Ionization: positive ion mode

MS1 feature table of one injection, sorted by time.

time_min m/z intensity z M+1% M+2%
17.42 441.306 1.5e1 - - -
17.42 484.499 1.3e1 - - -
17.42 503.335 1.2e1 - - -
17.43 624.651 4.9e1 - - -
17.43 619.599 3.6e1 - - -
17.43 694.489 2.5e1 - - -
17.43 355.292 1.5e1 - - -
17.44 607.597 4.1e1 - - -
17.44 313.244 3.3e1 - - -
17.44 559.501 2.7e1 - - -
17.44 597.621 2.5e1 - - -
17.44 463.407 1.4e1 - - -
17.44 440.356 1.2e1 - - -
17.44 503.427 1.0e1 - - -
17.45 660.649 4.6e1 - - -
17.45 554.560 4.6e1 - - -
17.45 614.484 4.2e1 - - -
17.45 764.531 3.5e1 - - -
17.45 585.522 3.2e1 - - -
17.45 589.559 3.0e1 - - -
17.45 575.527 3.0e1 - - -
17.45 775.566 2.1e1 - - -
17.45 494.468 2.1e1 - - -
17.45 719.540 1.5e1 - - -
17.45 807.591 4.8e1 - - -
17.45 616.581 4.4e1 1 49 -
17.45 526.532 4.0e1 - - -
17.45 560.525 3.2e1 - - -
17.45 718.716 2.5e1 - - -
17.45 595.484 1.9e1 - - -
17.45 533.386 1.9e1 - - -
17.45 371.275 1.8e1 - - -
17.45 530.469 1.7e1 - - -
17.45 862.618 1.5e1 - - -
17.46 815.508 4.6e1 - - -
17.46 540.558 4.5e1 - - -
17.46 904.520 3.4e1 - - -
17.46 686.458 3.2e1 - - -
17.46 508.484 2.8e1 - - -
17.46 217.112 2.7e1 - - -
